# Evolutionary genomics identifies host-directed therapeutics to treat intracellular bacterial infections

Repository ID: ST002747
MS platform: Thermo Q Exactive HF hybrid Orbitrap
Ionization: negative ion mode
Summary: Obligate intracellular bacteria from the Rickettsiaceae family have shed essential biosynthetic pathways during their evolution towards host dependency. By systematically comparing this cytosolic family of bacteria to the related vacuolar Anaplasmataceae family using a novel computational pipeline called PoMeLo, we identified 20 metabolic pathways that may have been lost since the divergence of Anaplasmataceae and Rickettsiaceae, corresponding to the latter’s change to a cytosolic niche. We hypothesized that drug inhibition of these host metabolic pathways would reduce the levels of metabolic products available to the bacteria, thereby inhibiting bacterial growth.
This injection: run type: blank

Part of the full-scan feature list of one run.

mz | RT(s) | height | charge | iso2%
284.9903 | 317 | 8.4e4 | - | -
587.5080 | 317 | 7.9e4 | - | -
483.3275 | 317 | 2.9e5 | - | -
819.2885 | 317 | 2.0e5 | 1 | -
760.5148 | 317 | 1.1e5 | - | -
366.9932 | 317 | 1.0e5 | - | -
338.1972 | 317 | 8.8e4 | - | -
397.2262 | 317 | 8.4e4 | - | -
440.3100 | 317 | 8.2e4 | - | -
292.8915 | 317 | 7.8e4 | - | -
793.5363 | 317 | 7.7e4 | - | -
383.1746 | 317 | 6.8e4 | - | -
337.2053 | 318 | 1.2e5 | - | -
834.3042 | 318 | 9.3e4 | - | -
374.2733 | 318 | 9.1e4 | - | -
447.2187 | 318 | 7.6e4 | - | -
312.2905 | 318 | 7.5e4 | - | -
307.0776 | 318 | 6.7e4 | - | -
373.0104 | 318 | 1.7e5 | - | -
803.5653 | 318 | 1.7e5 | - | -
837.2788 | 318 | 1.5e5 | - | -
796.3883 | 318 | 1.3e5 | - | -
648.3716 | 318 | 1.1e5 | - | -
439.2838 | 318 | 1.0e5 | - | -
405.2678 | 318 | 9.0e4 | - | -
328.2367 | 318 | 7.6e4 | - | -
301.7931 | 318 | 2.9e5 | - | -
549.5256 | 318 | 2.6e5 | - | -
783.3320 | 318 | 8.0e4 | - | -
302.0885 | 318 | 7.1e4 | - | -
331.0001 | 318 | 7.0e4 | - | -
467.3046 | 319 | 8.3e4 | - | -
818.5841 | 319 | 8.2e4 | - | -
558.3292 | 319 | 7.7e4 | - | -
608.4904 | 319 | 6.9e4 | - | -
777.5499 | 319 | 2.1e5 | 1 | -
872.5653 | 319 | 1.5e5 | - | -
833.3408 | 319 | 9.9e4 | - | -
529.3869 | 319 | 8.5e4 | - | -
465.3247 | 319 | 7.1e4 | - | -
291.0074 | 320 | 1.2e5 | - | -
858.5496 | 320 | 1.1e5 | - | -
361.1259 | 320 | 7.1e4 | - | -
432.3153 | 320 | 2.0e5 | 1 | -
780.5666 | 320 | 8.7e4 | - | -
610.3010 | 321 | 1.0e5 | - | -
808.3887 | 321 | 1.7e5 | 1 | -
794.3744 | 321 | 1.0e5 | - | -
407.1873 | 321 | 7.1e4 | - | -
441.3221 | 322 | 9.4e4 | - | -
267.1964 | 322 | 8.2e4 | - | -
623.4899 | 322 | 6.8e4 | - | -
870.2981 | 322 | 1.4e5 | - | -
753.3214 | 322 | 1.3e5 | - | -
421.2990 | 322 | 7.8e4 | - | -
455.0137 | 322 | 7.6e4 | - | -
793.3885 | 322 | 7.6e4 | - | -
756.3204 | 323 | 1.7e5 | - | -
688.4927 | 323 | 1.1e5 | - | -
770.3362 | 323 | 3.1e5 | 1 | -
810.4043 | 323 | 1.9e5 | - | -
794.3445 | 323 | 1.9e5 | - | -
746.2920 | 323 | 1.6e5 | - | -
416.0217 | 323 | 1.2e5 | - | -
968.2261 | 324 | 2.6e5 | 1 | -
814.3826 | 324 | 2.2e5 | - | -
223.0278 | 324 | 8.5e4 | - | -
640.5248 | 324 | 8.3e4 | - | -
724.3311 | 324 | 7.4e4 | - | -
785.3474 | 324 | 1.5e5 | 1 | -
801.3425 | 324 | 1.4e5 | - | -
774.2724 | 324 | 8.5e4 | - | -
310.2831 | 324 | 6.9e4 | - | -
811.4055 | 325 | 6.7e4 | - | -
740.3264 | 325 | 2.2e5 | - | -
738.5089 | 325 | 1.2e5 | 1 | -
646.3188 | 325 | 1.2e5 | - | -
782.3724 | 325 | 9.9e4 | - | -
501.3910 | 325 | 7.8e4 | - | -
826.3993 | 325 | 1.2e5 | - | -
498.4167 | 325 | 9.3e4 | - | -
1124.3092 | 326 | 1.3e5 | - | -
390.2944 | 326 | 1.0e5 | - | -
391.3036 | 326 | 9.0e4 | - | -
741.3289 | 326 | 1.3e5 | - | -
730.2971 | 326 | 1.1e5 | - | -
393.1718 | 326 | 8.0e4 | - | -
439.2835 | 326 | 7.1e4 | - | -
758.3195 | 327 | 2.5e5 | - | -
344.9790 | 327 | 1.0e5 | - | -
276.9917 | 327 | 9.0e4 | - | -
443.3377 | 327 | 6.9e4 | - | -
692.3040 | 327 | 2.6e5 | 1 | -
783.3322 | 327 | 1.2e5 | - | -
786.3043 | 327 | 7.0e4 | - | -
750.2708 | 327 | 2.0e5 | - | -
830.3770 | 327 | 1.4e5 | - | -
299.2589 | 327 | 9.2e4 | - | -
715.5122 | 327 | 8.9e4 | - | -
721.2565 | 327 | 8.2e4 | - | -
842.5932 | 328 | 1.1e5 | - | -
755.2999 | 328 | 1.6e5 | - | -
333.2798 | 328 | 1.4e5 | - | -
803.2934 | 328 | 1.1e5 | - | -
764.5240 | 329 | 1.7e5 | - | -
280.2362 | 329 | 2.0e5 | - | -
706.3201 | 329 | 1.4e5 | - | -
378.1530 | 329 | 1.1e5 | - | -
446.3555 | 329 | 9.9e4 | - | -
308.2676 | 329 | 9.0e4 | - | -
978.6004 | 329 | 8.5e4 | - | -
681.5673 | 330 | 2.6e5 | - | -
667.5521 | 330 | 1.3e5 | - | -
416.2842 | 330 | 1.2e5 | - | -
439.3065 | 330 | 2.7e5 | - | -
639.5209 | 330 | 2.0e5 | - | -
421.2987 | 330 | 1.9e5 | - | -
398.2912 | 330 | 1.6e5 | - | -
292.1917 | 331 | 2.3e5 | - | -
869.5801 | 331 | 2.0e5 | - | -
895.5856 | 331 | 1.2e5 | - | -
267.1964 | 331 | 1.0e5 | - | -
310.2023 | 331 | 3.0e5 | - | -
602.4470 | 331 | 2.1e5 | - | -
409.4049 | 331 | 1.9e5 | - | -
793.6000 | 331 | 1.8e5 | - | -
311.2955 | 331 | 1.8e5 | - | -
407.2836 | 331 | 1.8e5 | - | -
519.3536 | 331 | 1.7e5 | - | -
1563.2176 | 331 | 1.4e5 | - | -
273.9786 | 331 | 1.4e5 | - | -
239.1284 | 331 | 1.3e5 | - | -
662.5371 | 331 | 1.2e5 | - | -
625.4505 | 331 | 1.1e5 | - | -
311.1858 | 331 | 9.6e4 | - | -
445.3535 | 332 | 3.0e5 | - | -
1567.2101 | 332 | 2.6e5 | 1 | -
789.5765 | 332 | 2.6e5 | - | -
352.2127 | 332 | 2.5e5 | - | -
242.1758 | 332 | 1.8e5 | - | -
244.0644 | 332 | 1.6e5 | - | -
425.2910 | 332 | 1.3e5 | - | -
521.3698 | 332 | 1.2e5 | - | -
895.6324 | 332 | 2.5e5 | - | -
835.6326 | 332 | 2.1e5 | - | -
766.3159 | 332 | 2.1e5 | - | -
391.2736 | 332 | 1.6e5 | - | -
316.1039 | 332 | 1.5e5 | - | -
626.5084 | 332 | 1.4e5 | - | -
535.3857 | 333 | 3.0e5 | - | -
530.3700 | 333 | 2.2e5 | - | -
467.4102 | 333 | 1.9e5 | - | -
703.5517 | 333 | 1.8e5 | - | -
784.3515 | 333 | 1.7e5 | - | -
529.3866 | 333 | 1.6e5 | - | -
338.1972 | 333 | 1.6e5 | - | -
796.2763 | 333 | 1.5e5 | - | -
765.3607 | 333 | 1.4e5 | - | -
256.0827 | 333 | 1.3e5 | - | -
788.5799 | 333 | 2.8e5 | - | -
233.1543 | 333 | 2.5e5 | - | -
393.2952 | 333 | 2.3e5 | - | -
737.5475 | 333 | 1.8e5 | - | -
465.3248 | 333 | 1.6e5 | - | -
892.6172 | 333 | 1.5e5 | - | -
788.5452 | 333 | 1.4e5 | - | -
377.2589 | 333 | 1.2e5 | - | -
378.1533 | 333 | 9.0e4 | - | -
975.6269 | 333 | 3.1e5 | 1 | -
947.5964 | 333 | 2.5e5 | - | -
768.3569 | 333 | 1.6e5 | - | -
813.5897 | 333 | 1.3e5 | - | -
978.6012 | 333 | 1.3e5 | - | -
798.3681 | 334 | 2.6e5 | 1 | -
675.3907 | 334 | 2.5e5 | 1 | -
469.2657 | 334 | 1.5e5 | - | -
337.3112 | 334 | 1.4e5 | - | -
325.1658 | 334 | 1.1e5 | - | -
552.4108 | 334 | 1.1e5 | - | -
708.5272 | 334 | 1.0e5 | - | -
633.3439 | 335 | 1.6e5 | - | -
677.5364 | 335 | 1.0e5 | - | -
561.3039 | 335 | 9.7e4 | - | -
232.9243 | 336 | 2.0e5 | - | -
425.2910 | 336 | 1.1e5 | - | -
340.2029 | 336 | 9.7e4 | - | -
257.2393 | 336 | 8.6e4 | - | -
407.1874 | 336 | 8.6e4 | - | -
724.3307 | 336 | 2.1e5 | - | -
689.4695 | 336 | 1.5e5 | - | -
608.4506 | 336 | 1.5e5 | - | -
373.0103 | 336 | 1.4e5 | - | -
452.3360 | 336 | 1.1e5 | - | -
267.1967 | 336 | 1.0e5 | - | -
531.3650 | 336 | 8.6e4 | - | -
248.9733 | 336 | 8.0e4 | - | -
463.3458 | 337 | 1.1e5 | - | -
623.4899 | 337 | 9.5e4 | - | -
666.5105 | 337 | 9.3e4 | - | -
285.2707 | 337 | 8.6e4 | - | -
323.1862 | 337 | 7.2e4 | - | -
449.3613 | 337 | 2.5e5 | - | -
674.4824 | 337 | 2.1e5 | - | -
435.3451 | 337 | 1.2e5 | - | -
441.3221 | 337 | 1.1e5 | - | -
659.4855 | 337 | 9.3e4 | - | -
647.4697 | 337 | 8.7e4 | - | -
448.9968 | 337 | 8.4e4 | - | -
705.5559 | 337 | 7.6e4 | - | -
783.3326 | 337 | 2.8e5 | 1 | -
686.4660 | 337 | 2.7e5 | - | -
525.3717 | 337 | 1.4e5 | - | -
374.2733 | 337 | 8.7e4 | - | -
373.2592 | 337 | 7.6e4 | - | -
393.2841 | 338 | 1.4e5 | - | -
656.5066 | 338 | 1.4e5 | - | -
661.4855 | 338 | 1.3e5 | - | -
390.2942 | 338 | 8.8e4 | - | -
298.2468 | 338 | 7.2e4 | - | -
757.3150 | 338 | 2.2e5 | 1 | -
834.3062 | 338 | 1.1e5 | - | -
615.4963 | 338 | 8.9e4 | - | -
573.4279 | 338 | 8.2e4 | - | -
837.2786 | 339 | 1.4e5 | - | -
811.3634 | 339 | 8.5e4 | - | -
400.3066 | 339 | 7.0e4 | - | -
282.2800 | 339 | 1.5e5 | - | -
301.7873 | 339 | 1.3e5 | - | -
767.5112 | 339 | 1.1e5 | - | -
640.5248 | 339 | 8.2e4 | - | -
375.1790 | 339 | 7.1e4 | - | -
772.2673 | 339 | 2.7e5 | 1 | -
706.3206 | 339 | 1.7e5 | - | -
603.3875 | 339 | 7.8e4 | - | -
423.4207 | 339 | 7.8e4 | - | -
873.5595 | 340 | 1.6e5 | - | -
484.3301 | 340 | 7.1e4 | - | -
659.3693 | 340 | 7.0e4 | - | -
472.2402 | 340 | 2.5e5 | - | -
835.2638 | 340 | 2.0e5 | - | -
773.3105 | 340 | 1.9e5 | - | -
772.5489 | 340 | 1.0e5 | - | -
638.5083 | 340 | 7.1e4 | - | -
794.5302 | 340 | 2.2e5 | 1 | -
344.9790 | 340 | 7.3e4 | - | -
708.5491 | 341 | 2.8e5 | - | -
658.3674 | 341 | 1.4e5 | - | -
308.2676 | 341 | 8.3e4 | - | -
792.5596 | 341 | 2.1e5 | - | -
777.5405 | 341 | 1.8e5 | 1 | -
395.2654 | 341 | 1.7e5 | - | -
813.3775 | 341 | 7.2e4 | - | -
482.3332 | 341 | 1.7e5 | - | -
510.3495 | 341 | 1.7e5 | - | -
793.2529 | 341 | 1.0e5 | - | -
508.3725 | 341 | 9.8e4 | - | -
323.1864 | 341 | 9.4e4 | - | -
483.3277 | 342 | 1.7e5 | - | -
368.2465 | 342 | 1.7e5 | - | -
762.5667 | 342 | 1.6e5 | - | -
766.2334 | 342 | 7.7e4 | - | -
438.2940 | 342 | 7.3e4 | - | -
226.0900 | 342 | 7.1e4 | - | -
465.3245 | 342 | 7.0e4 | - | -
373.2595 | 342 | 6.9e4 | - | -
708.3358 | 342 | 3.1e5 | 1 | -
723.5180 | 342 | 2.4e5 | - | -
665.5365 | 342 | 1.4e5 | - | -
440.9980 | 342 | 9.1e4 | - | -
412.1226 | 342 | 8.1e4 | - | -
277.1815 | 342 | 8.1e4 | - | -
305.0229 | 342 | 8.0e4 | - | -
634.3458 | 342 | 6.8e4 | - | -
790.2783 | 342 | 2.8e5 | 1 | -
776.2624 | 342 | 8.9e4 | - | -
361.1256 | 342 | 6.8e4 | - | -
776.5824 | 343 | 1.7e5 | 1 | -
691.5499 | 343 | 7.7e4 | - | -
804.2983 | 343 | 7.8e4 | - | -
1138.3243 | 344 | 1.1e5 | - | -
689.5362 | 344 | 7.0e4 | - | -
467.3050 | 344 | 7.7e4 | - | -
379.2794 | 344 | 7.0e4 | - | -
248.9730 | 344 | 8.0e4 | - | -
337.2051 | 344 | 6.7e4 | - | -
1173.7623 | 345 | 2.0e5 | 1 | -
677.5367 | 346 | 1.1e5 | - | -
652.5251 | 346 | 1.5e5 | - | -
792.5766 | 347 | 2.7e5 | 1 | -
267.1964 | 348 | 1.7e5 | - | -
283.2557 | 348 | 2.4e5 | - | -
239.1283 | 348 | 1.7e5 | - | -
299.2590 | 348 | 1.4e5 | - | -
798.3688 | 349 | 2.6e5 | - | -
667.5528 | 349 | 1.7e5 | - | -
563.4322 | 349 | 1.9e5 | - | -
413.2909 | 349 | 1.7e5 | - | -
387.2752 | 350 | 2.8e5 | - | -
747.5458 | 350 | 2.8e5 | - | -
830.3330 | 350 | 2.4e5 | - | -
295.2276 | 350 | 2.3e5 | - | -
806.5832 | 350 | 1.9e5 | - | -
339.3266 | 350 | 1.6e5 | - | -
900.5964 | 350 | 2.5e5 | 1 | -
801.5772 | 351 | 1.9e5 | - | -
821.5665 | 351 | 2.1e5 | - | -
968.5837 | 351 | 1.3e5 | - | -
438.2935 | 351 | 7.5e4 | - | -
765.3603 | 352 | 1.5e5 | - | -
359.1532 | 352 | 7.1e4 | - | -
652.5244 | 352 | 1.3e5 | - | -
816.3577 | 352 | 1.2e5 | - | -
780.5678 | 352 | 1.0e5 | - | -
289.0868 | 352 | 7.6e4 | - | -
708.3358 | 353 | 1.3e5 | - | -
560.3493 | 353 | 8.5e4 | - | -
702.3655 | 353 | 8.1e4 | - | -
226.0900 | 353 | 9.4e4 | - | -
472.2401 | 354 | 2.3e5 | - | -
550.3753 | 354 | 1.6e5 | - | -
814.3883 | 354 | 1.0e5 | - | -
450.3147 | 354 | 2.7e5 | - | -
842.4135 | 354 | 2.7e5 | - | -
301.7956 | 354 | 2.6e5 | - | -
445.2214 | 354 | 2.5e5 | - | -
658.3671 | 354 | 1.7e5 | - | -
633.3435 | 354 | 1.6e5 | - | -
445.3538 | 354 | 1.6e5 | - | -
912.5972 | 354 | 1.2e5 | - | -
355.1874 | 354 | 1.0e5 | - | -
311.2955 | 355 | 3.0e5 | - | -
409.2446 | 355 | 3.0e5 | - | -
344.1354 | 355 | 2.4e5 | - | -
699.6336 | 355 | 2.4e5 | - | -
827.5937 | 355 | 2.2e5 | - | -
811.6211 | 355 | 2.1e5 | - | -
647.4659 | 355 | 1.9e5 | - | -
509.4572 | 355 | 1.9e5 | - | -
689.2712 | 355 | 1.7e5 | - | -
244.0644 | 355 | 1.7e5 | - | -
868.6090 | 355 | 1.7e5 | - | -
455.0137 | 355 | 1.4e5 | - | -
330.9998 | 355 | 1.0e5 | - | -
1042.2434 | 355 | 3.1e5 | 1 | 60
665.6100 | 355 | 3.0e5 | - | -
469.2656 | 355 | 3.0e5 | - | -
633.4890 | 355 | 2.9e5 | - | -
645.4506 | 355 | 2.8e5 | - | -
813.7024 | 355 | 2.8e5 | - | -
459.3269 | 355 | 2.8e5 | - | -
725.5130 | 355 | 2.7e5 | - | -
691.5385 | 355 | 2.7e5 | - | -
690.5085 | 355 | 2.6e5 | - | -
596.5266 | 355 | 2.5e5 | 1 | -
599.5013 | 355 | 2.3e5 | - | -
353.3423 | 355 | 2.3e5 | - | -
820.6424 | 355 | 2.2e5 | - | -
374.2732 | 355 | 2.1e5 | - | -
872.6394 | 355 | 2.1e5 | - | -
747.4303 | 355 | 2.0e5 | - | -
709.5539 | 355 | 2.0e5 | - | -
397.3322 | 355 | 1.9e5 | - | -
819.6392 | 355 | 1.9e5 | - | -
482.3332 | 355 | 1.9e5 | - | -
727.5285 | 355 | 1.8e5 | - | -
760.5152 | 355 | 1.7e5 | - | -
495.4780 | 355 | 1.7e5 | - | -
369.3009 | 355 | 1.6e5 | - | -
789.4773 | 355 | 1.6e5 | - | -
279.1634 | 355 | 1.4e5 | - | -
558.3284 | 355 | 1.3e5 | - | -
510.3497 | 355 | 1.3e5 | - | -
447.2185 | 355 | 1.2e5 | - | -
337.3113 | 355 | 1.2e5 | - | -
483.3278 | 355 | 1.2e5 | - | -
676.3937 | 355 | 1.2e5 | - | -
313.0789 | 355 | 1.2e5 | - | -
689.5364 | 355 | 1.1e5 | - | -
256.0827 | 355 | 1.0e5 | - | -
640.5252 | 355 | 1.0e5 | - | -
838.4342 | 356 | 3.0e5 | 1 | -
824.4197 | 356 | 2.8e5 | 1 | -
671.4671 | 356 | 2.6e5 | 1 | -
339.3266 | 356 | 2.6e5 | - | -
291.0075 | 356 | 2.4e5 | - | -
621.5830 | 356 | 2.3e5 | - | -
375.2751 | 356 | 2.1e5 | - | -
405.3034 | 356 | 1.8e5 | - | -
465.3048 | 356 | 1.8e5 | - | -
729.6262 | 356 | 1.8e5 | - | -
613.5245 | 356 | 1.7e5 | - | -
365.2670 | 356 | 1.6e5 | - | -
421.2990 | 356 | 1.6e5 | - | -
659.5025 | 356 | 1.5e5 | - | -
344.9788 | 356 | 1.5e5 | - | -
672.4161 | 356 | 1.5e5 | - | -
328.1685 | 356 | 1.4e5 | - | -
453.3950 | 356 | 1.3e5 | - | -
667.5481 | 356 | 1.2e5 | - | -
393.1712 | 356 | 1.0e5 | - | -
